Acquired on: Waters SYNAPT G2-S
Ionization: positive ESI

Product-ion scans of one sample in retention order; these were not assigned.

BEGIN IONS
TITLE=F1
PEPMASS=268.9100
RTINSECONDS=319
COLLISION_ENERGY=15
66.962 277
105.048 267
130.910 208
136.959 197
139.864 237
145.105 287
150.917 218
151.119 396
153.863 297
153.870 168
158.891 267
173.875 297
184.123 198
187.118 999
189.870 317
189.963 281
192.868 198
207.886 257
210.882 603
241.057 188
246.053 346
264.804 574
END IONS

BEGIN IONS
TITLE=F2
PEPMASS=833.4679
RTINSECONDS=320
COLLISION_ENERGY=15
503.260 8
673.478 5
705.980 7
828.357 7
833.470 999
END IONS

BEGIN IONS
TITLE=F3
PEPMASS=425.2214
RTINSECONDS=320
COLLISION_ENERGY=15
89.060 451
139.054 253
145.019 455
152.057 186
189.046 226
207.005 186
233.072 337
249.839 194
262.131 257
275.254 178
282.813 218
323.021 289
326.800 234
327.805 356
331.167 207
350.170 174
351.684 182
359.182 289
363.216 372
403.204 340
403.714 288
425.219 999
END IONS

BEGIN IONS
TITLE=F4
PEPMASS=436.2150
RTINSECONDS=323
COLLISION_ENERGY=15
100.992 301
145.018 441
150.009 246
157.046 342
165.046 301
207.142 465
249.833 999
267.846 410
268.060 465
269.834 329
271.150 315
277.802 766
278.798 274
290.866 370
299.105 452
312.835 260
322.759 383
336.753 301
338.793 383
341.821 260
406.217 342
411.328 410
END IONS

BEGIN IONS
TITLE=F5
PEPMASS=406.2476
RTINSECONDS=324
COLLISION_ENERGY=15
128.049 686
189.930 445
233.056 432
246.740 552
246.856 358
262.801 358
262.851 328
265.000 268
266.814 298
270.014 418
281.805 388
285.830 656
289.772 641
298.806 418
301.848 328
322.877 403
326.812 695
334.825 879
342.816 447
346.852 418
350.769 343
397.670 999
END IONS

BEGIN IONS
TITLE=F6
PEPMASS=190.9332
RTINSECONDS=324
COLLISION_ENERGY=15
67.935 688
132.905 504
135.046 597
136.047 504
138.067 826
148.972 436
150.912 442
150.917 999
151.952 895
154.904 642
166.075 642
171.104 619
179.086 476
END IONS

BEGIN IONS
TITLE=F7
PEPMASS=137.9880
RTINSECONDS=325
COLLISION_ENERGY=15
98.962 999
END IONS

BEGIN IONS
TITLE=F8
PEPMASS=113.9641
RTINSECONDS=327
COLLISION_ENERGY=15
102.405 999
END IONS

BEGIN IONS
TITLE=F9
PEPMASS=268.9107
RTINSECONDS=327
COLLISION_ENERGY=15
112.903 999
139.015 500
144.893 297
151.864 312
152.900 544
156.891 312
171.939 312
173.873 281
176.840 406
183.090 656
185.882 328
186.939 390
191.932 312
194.877 421
194.905 375
204.831 325
210.885 696
212.876 297
221.901 390
227.049 656
260.259 281
265.793 546
END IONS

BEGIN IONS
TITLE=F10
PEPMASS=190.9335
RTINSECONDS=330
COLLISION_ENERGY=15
109.973 615
132.905 999
133.903 370
134.061 315
139.950 205
144.865 205
148.902 274
150.914 205
176.921 438
178.074 315
END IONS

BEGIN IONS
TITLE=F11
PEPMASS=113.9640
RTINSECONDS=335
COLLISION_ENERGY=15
56.314 999
65.179 302
81.139 415
END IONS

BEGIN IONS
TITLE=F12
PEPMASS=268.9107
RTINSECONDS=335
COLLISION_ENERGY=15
91.052 764
126.914 313
148.926 366
149.907 526
149.919 646
150.915 353
151.863 685
155.857 999
156.889 333
156.976 490
158.886 450
167.876 666
175.044 353
184.071 353
192.869 661
192.877 866
204.834 627
204.881 490
208.899 509
210.879 646
211.879 548
226.907 349
END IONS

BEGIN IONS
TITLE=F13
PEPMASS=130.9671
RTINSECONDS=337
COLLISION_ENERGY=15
74.939 579
115.966 718
118.067 999
END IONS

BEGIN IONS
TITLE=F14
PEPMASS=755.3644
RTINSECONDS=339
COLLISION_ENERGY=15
110.071 342
140.004 368
140.100 381
184.072 828
212.146 999
231.097 565
324.146 381
368.745 631
399.148 434
410.650 565
459.220 736
476.775 513
509.753 342
611.300 473
627.315 434
629.029 736
630.623 526
665.329 342
674.746 776
686.570 408
688.313 552
740.348 434
END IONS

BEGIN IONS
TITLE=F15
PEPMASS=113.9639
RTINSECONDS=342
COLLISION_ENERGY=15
63.016 739
63.975 519
65.048 372
74.035 639
80.938 779
83.104 834
83.879 999
88.912 599
111.983 360
END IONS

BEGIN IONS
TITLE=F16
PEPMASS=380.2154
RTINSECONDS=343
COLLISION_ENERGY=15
109.031 23
154.046 211
154.085 41
155.051 64
167.120 24
215.890 26
217.099 32
221.123 55
233.085 28
250.127 36
259.816 21
260.024 51
267.131 999
268.133 74
269.137 21
277.078 22
280.797 27
287.895 24
296.823 43
333.974 22
364.401 31
380.212 390
END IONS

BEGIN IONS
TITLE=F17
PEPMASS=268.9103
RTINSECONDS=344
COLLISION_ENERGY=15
131.906 843
133.902 577
140.051 755
148.956 688
155.088 555
155.858 488
160.082 866
166.931 488
178.913 555
189.948 665
191.928 777
193.225 555
198.134 533
198.934 577
199.769 999
200.858 488
210.139 644
210.883 799
211.822 555
212.873 488
225.153 866
259.324 599
END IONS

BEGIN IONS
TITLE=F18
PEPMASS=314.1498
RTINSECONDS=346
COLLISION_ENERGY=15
92.053 194
107.866 279
133.076 326
136.021 999
148.870 295
149.998 205
156.804 221
163.034 900
164.037 279
165.028 232
165.048 348
171.862 200
189.891 211
191.063 913
192.063 215
208.781 216
209.873 670
224.755 227
277.328 205
296.037 258
298.007 195
298.350 353
END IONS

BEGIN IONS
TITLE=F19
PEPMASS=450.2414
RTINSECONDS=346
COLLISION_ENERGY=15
172.836 7
181.051 6
227.130 9
243.127 10
246.861 6
266.007 8
279.123 6
279.941 5
287.921 6
294.916 5
320.875 8
329.146 7
330.302 5
356.167 7
401.675 8
413.266 7
419.171 8
432.208 6
446.806 5
448.128 11
448.144 12
450.242 999
END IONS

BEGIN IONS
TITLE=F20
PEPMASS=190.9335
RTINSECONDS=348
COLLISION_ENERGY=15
99.970 293
107.048 310
107.052 266
109.063 337
116.057 220
132.903 806
135.040 276
135.045 999
150.915 220
152.954 279
159.120 367
END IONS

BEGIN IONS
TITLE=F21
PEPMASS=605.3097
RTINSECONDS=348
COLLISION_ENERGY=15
78.035 31
133.075 32
136.021 161
163.032 149
163.037 54
165.029 51
165.050 49
191.063 331
193.058 69
194.106 29
279.118 35
298.128 36
299.183 31
452.271 37
455.225 33
473.683 30
476.699 29
505.715 43
507.266 28
530.243 37
560.053 28
605.309 999
END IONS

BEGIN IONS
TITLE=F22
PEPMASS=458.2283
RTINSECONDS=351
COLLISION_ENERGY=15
120.132 550
126.022 738
145.016 563
147.084 521
169.085 507
189.045 381
190.049 999
209.873 491
235.075 405
258.851 492
286.215 637
321.117 405
353.246 767
354.996 521
368.104 405
369.258 651
392.694 681
399.711 405
414.203 565
418.198 796
430.365 420
437.726 434
END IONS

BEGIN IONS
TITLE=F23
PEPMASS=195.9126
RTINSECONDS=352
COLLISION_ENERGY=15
72.936 762
74.931 736
89.942 394
90.947 789
108.018 605
108.045 973
112.951 789
114.979 999
115.966 417
123.056 605
138.959 339
138.965 790
144.089 579
153.070 894
154.910 579
155.964 500
182.075 394
END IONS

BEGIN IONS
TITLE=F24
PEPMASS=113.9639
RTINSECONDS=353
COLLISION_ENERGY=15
101.948 999
END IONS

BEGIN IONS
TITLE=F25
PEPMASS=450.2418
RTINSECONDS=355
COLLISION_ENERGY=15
139.009 147
202.109 207
256.859 120
267.932 119
275.787 120
276.125 123
304.094 159
322.928 115
350.984 948
360.734 115
366.139 135
366.215 187
385.154 179
386.434 279
387.948 127
393.084 171
410.453 223
410.501 235
420.836 115
437.230 147
438.076 159
450.243 999
END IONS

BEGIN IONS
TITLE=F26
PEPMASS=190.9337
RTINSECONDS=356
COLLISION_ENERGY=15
79.053 579
109.957 394
110.060 815
121.064 657
132.901 447
141.956 657
151.007 421
173.089 655
178.076 999
END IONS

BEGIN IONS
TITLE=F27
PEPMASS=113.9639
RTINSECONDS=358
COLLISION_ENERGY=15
70.957 135
74.892 123
84.079 347
89.903 152
92.907 279
92.989 253
95.078 999
95.107 186
103.106 229
103.917 127
104.010 186
END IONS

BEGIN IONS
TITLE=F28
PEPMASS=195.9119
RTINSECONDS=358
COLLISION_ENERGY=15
75.102 685
87.944 507
113.960 300
113.964 391
113.983 353
117.934 509
120.950 411
135.948 404
138.966 431
140.055 450
156.085 294
170.092 999
END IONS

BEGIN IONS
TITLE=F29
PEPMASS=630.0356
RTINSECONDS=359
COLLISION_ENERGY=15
136.077 840
167.119 621
183.147 710
183.154 472
199.049 573
239.086 585
242.184 536
352.132 536
372.683 548
373.002 865
467.660 475
467.992 524
478.725 512
510.206 548
515.231 560
533.189 840
551.549 999
552.921 597
561.694 475
611.861 743
624.827 536
627.761 487
END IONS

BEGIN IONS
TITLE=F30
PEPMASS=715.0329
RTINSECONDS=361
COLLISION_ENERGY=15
70.066 350
120.083 350
169.134 480
257.199 500
386.242 360
394.084 709
537.765 310
554.599 370
559.611 360
574.273 579
584.311 450
592.614 400
613.377 579
634.306 819
640.352 559
641.095 380
654.178 380
663.661 819
683.824 470
708.355 999
710.846 430
713.482 330
END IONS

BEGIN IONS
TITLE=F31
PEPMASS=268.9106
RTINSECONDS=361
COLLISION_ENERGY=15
102.967 630
119.084 517
127.979 391
128.873 586
132.093 565
134.069 426
142.076 434
144.079 717
145.066 739
146.921 630
157.901 413
159.118 717
175.030 433
175.228 369
180.967 413
182.041 413
183.118 782
208.119 434
208.874 391
214.005 999
232.835 391
254.927 608
END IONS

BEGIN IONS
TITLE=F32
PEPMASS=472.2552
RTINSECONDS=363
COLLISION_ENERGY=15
69.910 7
90.083 10
128.891 5
190.048 6
191.146 7
191.835 5
248.278 8
262.067 5
268.112 7
281.784 7
337.173 5
351.376 5
425.165 6
440.431 5
466.509 6
472.255 999
END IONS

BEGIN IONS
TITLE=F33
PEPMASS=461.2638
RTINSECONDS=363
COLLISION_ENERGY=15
86.097 711
89.063 728
95.086 542
159.119 677
181.098 610
219.039 559
227.955 610
233.095 626
239.816 559
271.182 660
276.990 508
281.119 508
301.770 576
319.154 576
331.188 508
344.166 999
358.775 728
375.913 508
382.223 711
405.246 660
442.381 982
446.311 576
END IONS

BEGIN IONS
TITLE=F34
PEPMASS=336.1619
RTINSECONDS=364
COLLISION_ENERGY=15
106.073 723
132.905 387
157.043 490
166.051 450
172.868 449
174.074 509
194.975 490
200.839 960
202.163 353
206.823 705
207.877 372
214.877 372
215.825 568
228.051 509
253.151 999
253.914 450
255.783 529
269.951 411
282.244 685
308.068 490
324.760 568
329.756 646
END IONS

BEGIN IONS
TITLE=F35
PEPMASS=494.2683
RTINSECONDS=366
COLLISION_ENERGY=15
494.268 999
END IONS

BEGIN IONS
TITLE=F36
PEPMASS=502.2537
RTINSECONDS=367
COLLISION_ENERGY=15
145.016 141
163.832 56
258.888 56
277.099 47
304.238 60
343.153 52
368.190 57
375.778 49
375.939 46
393.187 86
396.223 49
408.266 53
427.466 50
429.262 47
436.199 116
450.741 62
456.046 66
480.242 54
486.169 47
489.257 67
497.412 52
502.257 999
END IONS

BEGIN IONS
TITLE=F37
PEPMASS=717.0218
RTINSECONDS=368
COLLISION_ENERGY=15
129.105 325
132.063 317
152.035 325
155.083 325
165.098 373
173.126 349
181.088 471
183.113 390
271.140 341
467.211 521
481.713 479
519.542 398
550.392 341
550.648 609
560.296 373
576.159 463
586.244 422
597.828 333
631.326 357
674.042 431
679.530 893
693.344 999
END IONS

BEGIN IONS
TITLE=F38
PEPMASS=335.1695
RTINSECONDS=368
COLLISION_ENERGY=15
111.046 540
139.976 606
142.070 590
145.102 475
156.892 999
160.074 688
171.079 442
186.089 590
194.051 604
206.031 508
215.858 590
218.099 475
220.929 753
225.042 491
227.997 950
236.066 475
253.883 901
255.882 491
263.890 491
280.155 442
309.069 606
335.169 720
END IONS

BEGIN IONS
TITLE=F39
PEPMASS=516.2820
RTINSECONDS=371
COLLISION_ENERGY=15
516.282 999
END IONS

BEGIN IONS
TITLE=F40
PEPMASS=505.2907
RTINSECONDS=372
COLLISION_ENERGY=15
119.028 565
128.132 434
133.087 706
149.132 333
177.114 767
180.895 626
188.061 353
199.098 383
219.021 737
263.145 404
292.157 414
292.297 434
331.099 373
349.183 535
379.295 373
391.189 375
392.721 353
428.251 454
428.661 535
442.666 999
471.202 444
495.272 434
END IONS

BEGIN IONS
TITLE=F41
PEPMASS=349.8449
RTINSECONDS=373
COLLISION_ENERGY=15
81.074 500
121.971 611
132.905 592
144.080 462
147.994 407
150.915 537
163.007 759
164.983 611
167.013 444
177.969 629
177.990 481
227.988 647
247.838 407
248.990 444
275.088 962
276.911 518
292.950 814
293.155 537
299.808 462
314.073 462
316.225 574
342.961 999
END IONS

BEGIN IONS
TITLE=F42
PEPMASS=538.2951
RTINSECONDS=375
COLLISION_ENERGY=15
537.786 7
538.295 999
538.548 5
END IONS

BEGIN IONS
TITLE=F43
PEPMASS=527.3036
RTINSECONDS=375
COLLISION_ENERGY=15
97.970 347
140.068 629
150.056 525
183.995 347
205.250 441
230.866 394
246.951 535
251.826 572
275.058 422
289.102 403
342.308 403
350.197 357
362.020 450
367.203 450
410.189 460
419.225 385
441.235 469
465.916 338
470.115 369
511.242 431
520.022 328
527.297 999
END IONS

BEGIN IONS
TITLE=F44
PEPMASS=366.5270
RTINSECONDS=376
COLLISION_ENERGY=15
69.072 506
88.051 321
115.054 542
145.103 456
147.081 567
164.042 364
171.858 370
186.139 381
192.990 370
198.065 999
201.127 432
201.987 321
208.132 456
208.937 333
216.064 654
218.057 308
221.056 395
221.869 370
235.966 333
237.060 333
254.089 321
275.128 506
END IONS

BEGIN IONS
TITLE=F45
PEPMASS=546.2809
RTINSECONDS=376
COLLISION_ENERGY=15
89.063 128
116.060 148
133.086 201
133.128 130
134.089 133
177.114 296
215.088 169
227.104 142
236.276 222
252.999 145
262.100 130
343.741 202
347.177 119
362.271 136
375.198 160
435.084 125
441.198 255
479.251 181
501.092 154
516.771 148
517.347 234
546.280 999
END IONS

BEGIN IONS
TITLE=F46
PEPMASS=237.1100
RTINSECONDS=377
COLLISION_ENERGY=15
112.973 131
119.057 109
132.905 801
133.912 999
149.904 320
149.910 386
150.909 137
150.916 146
151.899 80
151.921 91
154.978 120
167.917 146
168.014 142
168.925 80
177.066 157
177.901 208
177.908 190
177.921 80
185.928 106
191.995 87
205.060 113
218.930 153
END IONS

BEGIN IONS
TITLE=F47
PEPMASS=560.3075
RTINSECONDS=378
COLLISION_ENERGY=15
53.042 11
56.967 17
59.920 11
63.028 11
69.932 10
70.943 19
71.940 16
78.946 14
80.943 11
80.946 12
83.003 10
84.943 11
85.104 12
93.015 20
93.071 11
133.850 10
151.083 11
215.910 16
225.159 11
236.823 10
495.818 11
560.307 999
END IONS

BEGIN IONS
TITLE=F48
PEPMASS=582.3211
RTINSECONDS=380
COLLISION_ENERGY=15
73.029 13
568.197 5
582.321 999
END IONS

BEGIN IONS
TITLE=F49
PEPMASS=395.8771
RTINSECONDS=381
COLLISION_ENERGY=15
117.059 736
130.067 458
147.048 500
157.049 389
158.061 513
164.959 444
165.063 458
167.064 444
171.016 375
182.053 541
253.191 416
254.249 500
256.012 708
265.143 416
266.065 527
276.823 486
278.210 999
295.115 472
314.113 430
316.037 611
319.196 389
333.182 749
END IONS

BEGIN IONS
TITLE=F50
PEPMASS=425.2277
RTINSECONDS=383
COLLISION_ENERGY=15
50.970 365
53.992 225
54.053 392
64.060 762
69.896 301
70.066 203
75.939 701
77.092 383
77.884 999
82.961 201
92.900 433
114.121 439
142.862 213
146.965 194
190.782 196
198.848 979
205.220 977
205.858 557
226.873 272
250.084 346
351.288 210
425.223 837
END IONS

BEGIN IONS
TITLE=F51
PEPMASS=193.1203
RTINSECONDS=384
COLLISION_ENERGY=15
72.938 406
92.965 437
96.013 312
107.051 999
113.964 279
114.964 234
121.121 297
125.026 390
141.000 250
151.057 375
165.070 343
166.072 609
174.098 234
178.911 250
193.121 421
END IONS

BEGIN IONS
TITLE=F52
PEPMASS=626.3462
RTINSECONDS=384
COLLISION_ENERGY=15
73.070 114
89.058 27
133.088 9
353.203 10
367.189 11
368.845 13
392.944 9
413.096 9
440.183 16
453.217 10
530.208 11
536.342 9
545.273 9
547.781 9
559.576 18
569.431 16
570.216 10
579.803 11
586.194 15
587.251 10
611.509 14
626.347 999
END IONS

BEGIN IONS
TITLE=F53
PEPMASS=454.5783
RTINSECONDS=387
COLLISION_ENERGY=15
56.984 244
70.995 144
85.057 154
97.130 300
104.885 680
104.918 262
104.957 164
120.926 520
123.891 627
126.103 999
129.023 249
129.868 147
131.039 210
143.892 145
149.159 165
163.080 154
213.767 401
216.745 135
275.160 150
296.013 183
327.334 147
357.020 159
END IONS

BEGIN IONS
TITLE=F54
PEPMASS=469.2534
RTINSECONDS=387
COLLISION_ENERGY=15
70.961 26
80.054 21
94.958 18
107.086 28
131.967 19
138.033 19
141.027 27
147.113 19
197.134 26
245.125 18
281.841 18
287.780 23
292.011 26
301.225 19
325.218 22
366.452 27
398.124 31
427.743 23
443.919 21
448.209 22
452.243 23
469.251 999
END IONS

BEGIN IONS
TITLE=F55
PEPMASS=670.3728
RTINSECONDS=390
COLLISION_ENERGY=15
184.074 266
254.200 288
306.113 279
333.132 236
466.114 362
497.319 423
500.152 240
533.193 214
536.228 244
537.230 275
554.210 284
554.243 227
560.268 598
560.748 236
584.177 314
592.273 218
604.340 214
628.387 258
629.185 240
662.322 253
670.366 704
670.379 999
END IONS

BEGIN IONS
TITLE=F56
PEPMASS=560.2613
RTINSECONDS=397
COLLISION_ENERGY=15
172.926 8
518.225 56
519.228 32
520.226 7
536.233 6
560.262 999
END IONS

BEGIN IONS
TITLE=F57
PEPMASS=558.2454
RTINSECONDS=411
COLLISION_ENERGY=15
84.082 6
142.097 7
197.132 8
268.179 6
358.067 7
361.187 6
433.166 6
437.111 8
471.249 23
471.750 15
472.257 7
492.727 6
513.939 7
518.232 8
520.239 12
540.232 42
541.230 13
542.247 7
549.188 10
551.379 7
552.218 7
558.246 999
END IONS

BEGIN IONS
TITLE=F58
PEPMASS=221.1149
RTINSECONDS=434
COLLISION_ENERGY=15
50.970 649
52.038 648
54.984 324
67.973 896
68.945 389
73.922 999
92.941 417
101.904 304
108.042 324
109.032 335
138.963 258
153.080 427
153.947 345
158.941 268
174.001 448
178.078 307
179.087 463
190.911 268
193.101 453
206.110 427
217.821 278
221.116 989
END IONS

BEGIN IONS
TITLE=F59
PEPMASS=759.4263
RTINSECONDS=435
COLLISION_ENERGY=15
86.097 103
124.999 62
184.073 999
185.072 39
185.078 33
189.165 21
221.115 282
222.116 56
222.122 25
297.122 21
391.209 147
621.487 113
END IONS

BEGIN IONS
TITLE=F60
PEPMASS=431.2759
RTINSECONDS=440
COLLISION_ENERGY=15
91.052 239
105.033 165
136.118 183
157.103 252
158.110 277
159.079 165
165.050 151
185.133 214
203.146 165
209.130 137
213.162 151
223.148 251
242.070 137
272.047 235
273.210 133
309.102 158
316.227 130
370.261 123
384.183 151
395.306 123
413.287 126
431.274 999
END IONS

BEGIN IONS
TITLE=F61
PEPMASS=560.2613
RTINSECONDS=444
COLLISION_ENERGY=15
518.224 8
536.235 7
542.249 40
554.245 12
560.261 999
END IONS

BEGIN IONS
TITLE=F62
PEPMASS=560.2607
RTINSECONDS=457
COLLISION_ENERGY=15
119.084 12
131.089 17
184.076 24
270.115 12
306.885 15
338.265 10
376.158 9
394.190 13
421.772 10
451.209 10
496.502 12
498.733 14
501.555 10
504.278 9
516.218 11
518.213 12
523.304 18
542.249 16
542.264 36
543.253 19
556.950 12
560.262 999
END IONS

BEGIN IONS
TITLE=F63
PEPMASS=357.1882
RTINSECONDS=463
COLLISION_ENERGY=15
59.986 9
85.121 12
107.086 6
120.017 11
133.112 5
161.134 7
180.178 5
357.188 999
END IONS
